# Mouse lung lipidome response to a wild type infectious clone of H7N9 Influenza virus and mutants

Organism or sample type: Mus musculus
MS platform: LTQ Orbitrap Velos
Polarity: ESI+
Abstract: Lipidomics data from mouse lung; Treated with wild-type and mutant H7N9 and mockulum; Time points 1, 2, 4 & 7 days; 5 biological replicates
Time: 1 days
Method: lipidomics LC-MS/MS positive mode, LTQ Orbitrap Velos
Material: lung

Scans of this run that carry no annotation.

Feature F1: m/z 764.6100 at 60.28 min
125.000:59; 184.074:1000; 185.077:237; 186.078:102

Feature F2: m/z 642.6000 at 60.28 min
95.085:339; 100.113:813; 145.868:356; 167.038:345; 179.849:272; 179.862:287; 226.197:364; 280.167:355; 291.272:285; 302.763:347; 313.292:351; 410.304:321; 416.470:337; 464.395:331; 469.940:419; 578.580:1000

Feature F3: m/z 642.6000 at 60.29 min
284.246:162; 309.284:152; 310.312:80; 312.270:74; 313.306:126; 314.333:71; 341.343:58; 355.288:59; 361.357:111; 371.335:75; 561.452:75; 578.630:205; 579.500:317; 581.785:57; 583.438:81; 584.437:64; 597.595:83; 606.623:78; 607.618:201; 623.595:229; 624.584:1000; 625.467:254

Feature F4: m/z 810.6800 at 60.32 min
146.982:672; 184.074:1000; 605.551:256; 627.532:413; 751.526:101

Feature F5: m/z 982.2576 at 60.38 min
250.937:97; 266.982:229; 281.016:716; 297.121:100; 299.100:47; 324.987:101; 340.996:494; 355.065:834; 371.058:1000; 405.216:64; 415.150:63; 429.079:571; 431.243:81; 433.269:379; 434.320:68; 445.098:915; 503.145:132; 519.157:264; 593.076:77; 963.999:87; 964.867:64

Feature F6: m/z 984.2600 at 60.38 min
267.001:239; 269.054:152; 280.993:601; 282.021:292; 283.081:205; 341.071:468; 343.046:246; 355.061:878; 356.077:556; 357.062:368; 371.055:1000; 372.065:700; 373.132:402; 429.161:463; 430.188:334; 431.194:262; 445.247:765; 446.217:473; 447.199:684; 505.229:224; 520.286:141; 521.207:573

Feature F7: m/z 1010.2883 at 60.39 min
281.133:272; 282.252:268; 325.236:210; 325.972:312; 341.081:617; 342.122:438; 355.060:833; 356.091:551; 371.290:657; 372.232:505; 373.146:179; 389.387:812; 429.214:555; 445.164:927; 446.144:582; 504.174:217; 519.289:209; 728.517:957; 729.456:397; 811.662:181; 993.001:355; 993.893:1000

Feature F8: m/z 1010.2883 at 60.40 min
281.077:229; 297.100:68; 340.948:164; 355.105:234; 371.090:287; 402.277:108; 403.339:70; 429.059:106; 435.342:46; 441.425:53; 445.125:315; 461.061:54; 519.194:53; 727.548:290; 728.520:1000; 729.626:56; 806.789:57; 824.811:64; 949.923:117; 950.692:65; 992.348:248; 993.296:59

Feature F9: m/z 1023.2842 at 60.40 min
430.181:195; 443.331:188; 599.512:234; 603.610:253; 608.622:274; 631.727:299; 649.530:196; 651.573:230; 665.533:201; 702.875:199; 725.658:187; 767.515:500; 785.790:306; 830.867:234; 835.950:322; 924.676:276; 948.963:365; 961.894:212; 991.715:187; 993.130:235; 1004.536:382; 1005.730:1000

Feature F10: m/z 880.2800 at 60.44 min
163.061:44; 237.080:1000; 238.080:253; 239.076:225; 311.099:53

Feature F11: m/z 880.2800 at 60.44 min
237.099:119; 830.425:115; 831.291:1000

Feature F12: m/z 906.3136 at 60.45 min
237.087:48; 302.073:55; 355.137:98; 429.104:174; 504.425:45; 505.461:58; 506.500:134; 507.520:51; 619.534:46; 819.564:50; 821.815:73; 824.727:161; 825.860:65; 829.249:1000; 842.862:69; 845.696:127; 846.755:94; 847.667:49; 860.928:47; 870.708:48; 887.691:189; 888.788:79

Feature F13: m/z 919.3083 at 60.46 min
445.266:191; 559.478:228; 576.653:438; 587.488:419; 588.633:271; 635.294:245; 638.147:224; 651.600:231; 659.862:255; 757.703:554; 795.624:194; 832.668:337; 834.662:830; 837.825:265; 855.691:212; 856.814:285; 858.696:352; 859.601:529; 860.623:250; 861.637:480; 901.137:760; 901.903:1000

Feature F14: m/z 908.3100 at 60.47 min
237.000:59; 305.937:130; 355.098:88; 356.017:96; 356.998:85; 371.093:91; 429.151:261; 430.342:63; 445.154:60; 505.325:140; 624.471:90; 689.845:65; 773.855:66; 823.767:63; 830.460:202; 831.337:1000; 847.594:106; 848.704:111; 849.525:174; 871.613:93; 889.757:208; 890.603:248

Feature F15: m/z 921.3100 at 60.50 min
311.358:222; 461.289:409; 488.497:218; 729.979:194; 757.591:229; 775.670:233; 785.718:362; 791.981:179; 810.708:1000; 824.135:736; 834.016:286; 836.789:659; 840.988:157; 847.736:367; 859.887:218; 861.996:662; 862.703:209; 875.993:229; 886.083:177; 887.524:469; 903.318:349; 903.940:458

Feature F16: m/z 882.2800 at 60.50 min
163.061:49; 237.080:1000; 238.080:426; 239.076:594; 240.077:112; 311.098:55; 313.097:52

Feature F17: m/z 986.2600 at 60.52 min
266.930:409; 269.076:224; 281.046:278; 282.066:231; 282.966:282; 285.039:222; 342.043:312; 355.087:630; 356.067:366; 357.046:454; 371.114:562; 372.070:467; 373.038:845; 431.185:763; 445.211:325; 446.170:469; 447.066:1000; 448.108:238; 449.063:289; 521.276:283; 968.040:527; 968.987:310

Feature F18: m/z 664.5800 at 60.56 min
287.238:44; 288.198:69; 289.222:40; 309.260:47; 311.253:48; 341.308:235; 342.298:456; 343.273:290; 362.267:50; 363.251:44; 552.344:127; 607.444:111; 608.415:864; 629.521:241; 646.639:152; 647.566:1000

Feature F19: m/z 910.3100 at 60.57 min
283.014:304; 292.190:86; 305.968:1000; 429.136:104; 430.248:144; 446.973:125; 528.076:86; 535.210:104; 605.656:88; 612.595:106; 626.479:128; 637.356:96; 649.583:524; 650.645:381; 697.636:122; 808.556:243; 827.587:110; 833.407:308; 850.602:292; 865.898:259; 892.232:722; 893.286:138

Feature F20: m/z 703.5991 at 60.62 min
184.073:1000; 339.290:113; 340.293:148

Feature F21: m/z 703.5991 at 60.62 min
183.994:709; 314.302:44; 339.238:205; 340.260:271; 363.236:41; 364.228:952; 365.207:1000; 390.262:155; 391.305:213; 393.249:70; 605.499:76; 643.662:88; 685.547:652; 686.522:77

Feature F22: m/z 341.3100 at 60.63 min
81.087:236; 83.101:137; 95.097:333; 97.062:303; 109.091:281; 111.106:194; 123.081:234; 125.055:66; 137.098:162; 151.072:69; 165.154:76; 249.252:129; 265.280:57; 266.269:78; 267.241:650; 285.243:1000; 285.942:76; 323.278:75

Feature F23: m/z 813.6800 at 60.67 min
184.003:1000; 184.984:85; 627.618:42; 628.540:392; 753.521:190; 754.615:99; 795.690:140

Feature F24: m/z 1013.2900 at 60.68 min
281.043:348; 310.257:248; 342.071:306; 355.964:323; 361.182:287; 389.228:407; 430.204:624; 448.147:870; 564.052:364; 600.617:298; 685.669:283; 733.976:351; 783.760:236; 784.629:410; 842.712:388; 869.927:298; 881.615:334; 899.162:392; 931.645:342; 971.805:450; 994.746:1000; 995.654:817

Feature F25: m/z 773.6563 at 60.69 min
184.024:1000; 632.636:169; 755.740:163

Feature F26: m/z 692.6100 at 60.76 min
184.095:277; 341.335:165; 342.330:113; 343.327:149; 353.281:507; 363.382:151; 383.385:227; 409.271:690; 546.570:347; 549.596:173; 551.601:904; 552.671:94; 577.656:261; 629.612:361; 634.452:94; 647.573:854; 655.997:125; 656.727:112; 657.648:169; 673.692:130; 674.590:1000; 675.519:616

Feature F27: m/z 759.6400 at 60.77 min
184.041:1000; 618.677:197; 661.588:160; 741.687:161

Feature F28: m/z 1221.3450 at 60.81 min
341.061:301; 355.168:540; 429.172:290; 487.115:490; 639.782:316; 785.078:278; 786.637:321; 860.981:369; 871.676:434; 875.847:264; 919.553:465; 953.981:435; 963.693:355; 1034.124:387; 1041.582:622; 1110.292:284; 1121.122:285; 1162.124:236; 1163.062:324; 1186.165:1000; 1203.091:843; 1204.087:831

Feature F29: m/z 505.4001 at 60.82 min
220.986:76; 281.037:204; 282.056:130; 283.015:335; 341.283:174; 343.015:65; 373.210:57; 416.044:53; 417.178:264; 445.305:262; 446.473:161; 447.286:231; 455.520:66; 459.395:99; 460.317:383; 461.437:87; 469.465:110; 487.376:1000; 488.374:265; 489.152:65; 496.253:100; 497.015:60

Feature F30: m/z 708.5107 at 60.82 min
184.073:142; 495.266:576; 551.329:1000; 607.392:619; 663.453:147

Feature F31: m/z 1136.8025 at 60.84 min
530.451:57; 632.742:249; 650.737:68; 810.528:62; 956.865:44; 1118.811:1000

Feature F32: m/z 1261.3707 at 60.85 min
507.191:233; 555.728:299; 575.780:186; 611.118:145; 815.845:155; 824.711:223; 868.511:229; 869.579:182; 881.065:223; 901.629:347; 907.655:222; 920.304:183; 954.802:228; 969.641:336; 975.215:210; 986.580:167; 1016.114:195; 1040.512:203; 1197.976:295; 1202.091:191; 1244.131:1000; 1244.906:743

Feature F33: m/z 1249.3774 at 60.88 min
268.976:149; 281.138:252; 283.193:169; 284.016:57; 325.041:144; 341.093:79; 342.175:110; 355.129:481; 356.077:214; 371.213:187; 372.888:139; 429.375:325; 430.199:319; 431.288:289; 445.152:157; 447.015:45; 503.171:493; 505.286:56; 506.132:214; 917.244:73; 983.684:148; 1187.384:1000

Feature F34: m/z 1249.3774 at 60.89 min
281.098:258; 341.074:461; 355.137:696; 356.120:489; 371.087:418; 372.366:228; 415.190:131; 429.205:1000; 430.197:794; 445.214:183; 446.240:182; 503.165:490; 519.168:148; 520.695:129; 563.422:153; 577.346:127; 612.383:126; 725.993:158; 815.905:126; 1186.666:545; 1217.836:131; 1221.899:132

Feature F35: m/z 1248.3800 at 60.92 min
281.054:324; 325.099:84; 327.130:62; 341.033:154; 355.153:378; 355.957:133; 371.134:76; 429.103:1000; 445.240:270; 503.169:356; 577.197:44; 794.609:57; 1030.831:45; 1169.315:102; 1184.679:121; 1185.379:479

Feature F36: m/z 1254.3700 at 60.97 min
282.086:498; 355.198:697; 357.103:601; 359.143:478; 371.254:364; 373.229:274; 376.058:247; 431.281:757; 446.183:252; 447.315:245; 503.248:265; 504.086:377; 505.914:266; 507.164:304; 925.982:240; 1026.792:245; 1191.197:1000; 1209.741:532; 1210.893:212; 1211.909:296; 1236.438:218; 1237.117:283

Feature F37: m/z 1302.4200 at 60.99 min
652.344:178; 655.550:200; 737.636:146; 792.926:219; 793.560:153; 800.593:211; 811.953:179; 813.649:157; 914.430:160; 925.879:157; 984.723:164; 994.898:389; 1025.892:234; 1147.349:162; 1188.158:177; 1231.502:143; 1239.685:184; 1256.003:189; 1258.948:176; 1266.007:288; 1284.355:1000; 1285.279:190

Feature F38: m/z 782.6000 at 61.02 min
390.331:104; 392.331:49; 393.352:90; 420.379:60; 421.375:100; 422.376:58; 446.398:41; 641.645:1000; 722.633:66; 723.575:200; 764.650:72

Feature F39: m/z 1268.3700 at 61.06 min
563.026:313; 605.607:273; 634.471:237; 677.668:320; 826.726:233; 852.545:351; 890.724:274; 902.863:328; 909.788:228; 988.548:479; 1028.722:265; 1030.237:279; 1106.891:230; 1121.585:392; 1151.011:232; 1180.197:251; 1206.206:473; 1208.357:313; 1238.299:267; 1250.306:1000; 1252.290:722; 1253.425:271

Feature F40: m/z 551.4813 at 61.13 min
267.142:1000; 495.262:112

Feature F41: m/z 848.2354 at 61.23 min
206.961:85; 236.983:1000; 311.031:143; 340.992:54; 355.017:118; 371.030:139; 385.154:55; 429.057:90; 445.099:122; 459.144:53; 533.103:57; 707.643:113; 788.634:172; 789.595:95

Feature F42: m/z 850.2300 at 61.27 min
184.073:117; 237.080:1000; 238.080:268; 239.076:232; 311.097:42

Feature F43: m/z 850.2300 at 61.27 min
207.034:110; 237.031:1000; 237.992:307; 239.064:278; 311.054:91; 312.147:60; 313.066:60; 341.000:53; 355.070:111; 356.164:54; 357.048:55; 371.091:114; 373.130:79; 429.126:60; 431.129:70; 445.154:70; 447.116:90; 461.167:60; 708.663:128; 709.645:204; 790.677:142; 791.715:65

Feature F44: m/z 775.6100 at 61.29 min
184.073:1000; 185.077:136; 634.588:67; 651.591:58; 732.503:50

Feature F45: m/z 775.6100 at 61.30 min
184.012:141; 633.659:78; 634.623:1000; 635.289:49; 651.617:75; 732.560:75; 775.617:90

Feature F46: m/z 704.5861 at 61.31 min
392.401:79; 393.340:96; 405.337:48; 406.361:56; 407.350:169; 408.384:242; 409.385:63; 410.409:56; 599.567:48; 600.580:421; 670.589:81; 687.806:78; 688.647:1000

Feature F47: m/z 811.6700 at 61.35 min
183.984:689; 627.552:142; 628.571:153; 751.594:880; 752.556:1000; 793.645:182

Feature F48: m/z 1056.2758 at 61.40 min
250.999:94; 267.006:321; 281.115:325; 297.217:41; 325.025:108; 341.020:446; 355.069:1000; 355.957:145; 371.128:697; 429.083:540; 430.235:43; 445.203:782; 503.141:213; 519.158:255; 746.550:63; 784.653:119; 814.984:42; 908.143:53; 996.000:66; 996.894:41; 1038.057:212; 1039.018:207

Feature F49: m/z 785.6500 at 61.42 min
184.027:708; 602.573:136; 644.628:183; 725.621:230; 726.564:1000; 727.563:44; 767.678:177

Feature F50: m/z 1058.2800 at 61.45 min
267.124:355; 281.154:304; 327.090:176; 341.177:357; 342.126:172; 355.090:1000; 356.053:359; 357.072:440; 371.159:609; 372.183:379; 373.140:234; 429.214:443; 430.201:227; 431.264:234; 445.172:744; 446.163:282; 447.217:393; 503.240:189; 519.187:210; 521.186:212; 1039.864:308; 1040.989:203

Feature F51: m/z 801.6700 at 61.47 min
184.039:934; 184.992:163; 186.032:53; 659.659:90; 660.669:1000; 741.567:55; 742.613:53; 757.488:44; 758.575:59; 782.820:67; 783.733:232

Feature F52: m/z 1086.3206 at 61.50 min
266.998:106; 281.081:300; 341.091:255; 355.058:724; 371.104:229; 428.990:643; 446.165:86; 459.345:273; 503.041:405; 505.138:87; 519.207:117; 577.149:263; 747.535:94; 782.521:88; 1012.001:75; 1023.182:85; 1025.853:116; 1036.678:174; 1037.328:1000; 1051.170:303; 1067.969:520; 1068.907:189

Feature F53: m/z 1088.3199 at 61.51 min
267.033:70; 281.151:79; 341.159:80; 355.131:199; 356.085:182; 357.180:165; 429.180:180; 430.138:78; 431.177:103; 447.097:56; 503.113:163; 504.131:109; 505.217:159; 578.949:81; 885.666:60; 1023.212:85; 1038.346:226; 1039.342:1000; 1050.809:52; 1053.371:323; 1069.916:107; 1070.959:94

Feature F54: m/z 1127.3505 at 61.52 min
355.113:219; 429.141:303; 498.507:1000; 787.861:192; 811.580:188; 845.748:181; 852.880:158; 860.754:184; 915.964:200; 942.805:227; 955.927:220; 1033.091:148; 1040.147:251; 1047.922:209; 1055.802:148; 1065.419:229; 1068.281:143; 1068.930:409; 1092.112:394; 1093.258:169; 1109.861:619; 1110.941:685

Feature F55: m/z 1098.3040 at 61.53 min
362.447:224; 416.169:312; 491.256:437; 492.426:328; 515.593:243; 638.405:245; 726.597:245; 774.816:357; 811.483:261; 870.662:399; 877.804:376; 937.676:294; 1011.743:298; 1025.983:222; 1036.052:230; 1038.872:487; 1040.245:1000; 1041.083:364; 1067.914:297; 1077.304:277; 1080.894:773; 1081.862:950

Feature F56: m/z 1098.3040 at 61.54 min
486.396:102; 491.429:162; 772.990:124; 810.880:205; 835.879:164; 836.707:174; 866.685:100; 894.865:134; 895.607:107; 936.692:201; 966.607:107; 981.766:118; 1024.478:113; 1038.160:217; 1038.956:149; 1051.981:159; 1054.058:112; 1056.582:126; 1061.670:100; 1080.039:1000; 1081.071:684; 1082.114:163

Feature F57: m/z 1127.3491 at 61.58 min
355.087:417; 401.971:151; 462.362:247; 536.395:260; 548.976:177; 563.330:168; 646.772:322; 659.009:171; 810.945:155; 818.850:125; 845.545:196; 858.114:256; 887.836:279; 890.755:111; 908.010:145; 940.087:135; 1012.786:159; 1027.893:428; 1049.689:231; 1082.779:166; 1108.741:370; 1109.824:1000

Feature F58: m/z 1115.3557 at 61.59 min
266.922:158; 281.124:632; 341.061:242; 343.195:145; 355.048:1000; 356.107:406; 357.113:310; 371.142:309; 429.007:364; 430.127:285; 431.079:223; 445.186:167; 446.208:161; 503.167:278; 504.114:287; 505.127:529; 578.254:167; 1038.495:216; 1039.374:397; 1053.450:268; 1097.575:138; 1098.231:138

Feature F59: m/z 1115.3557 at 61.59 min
267.150:111; 281.060:291; 282.041:88; 340.959:353; 342.008:165; 355.081:1000; 356.117:474; 371.057:205; 415.028:94; 429.098:589; 430.121:556; 445.117:130; 446.101:221; 503.180:589; 504.128:327; 577.166:60; 681.312:63; 724.422:129; 1036.854:70; 1038.208:239; 1043.158:63; 1052.371:206

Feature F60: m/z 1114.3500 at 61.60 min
248.907:47; 250.981:45; 267.059:101; 280.962:272; 325.032:50; 340.995:162; 354.986:1000; 371.125:135; 429.047:622; 445.036:150; 503.094:587; 530.299:47; 577.168:123; 1012.869:81; 1020.825:50; 1035.406:49; 1037.116:423; 1051.177:183; 1096.169:40

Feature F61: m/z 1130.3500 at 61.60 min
525.606:141; 531.793:136; 555.359:192; 577.138:301; 639.315:140; 653.626:209; 657.034:231; 685.169:233; 691.820:298; 727.979:191; 744.880:224; 776.291:143; 782.578:143; 810.743:144; 813.002:134; 822.530:154; 919.586:185; 968.978:634; 1030.146:232; 1053.917:244; 1066.754:158; 1112.044:1000

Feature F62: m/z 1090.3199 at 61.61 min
281.009:119; 282.044:70; 342.080:60; 355.099:251; 356.089:184; 357.011:276; 358.031:71; 429.171:102; 430.327:90; 431.116:189; 447.054:65; 503.126:54; 504.192:63; 505.180:196; 506.184:137; 507.224:77; 579.277:63; 1039.293:57; 1040.629:452; 1041.249:1000; 1055.263:288; 1072.041:72

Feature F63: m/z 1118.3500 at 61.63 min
281.130:225; 282.761:245; 342.028:203; 355.193:443; 356.114:530; 357.181:828; 372.025:471; 429.101:253; 430.121:185; 431.253:695; 432.093:269; 491.315:182; 503.163:376; 505.198:476; 506.175:270; 507.268:214; 614.776:505; 632.748:1000; 956.883:334; 1041.258:935; 1055.395:481; 1101.293:182
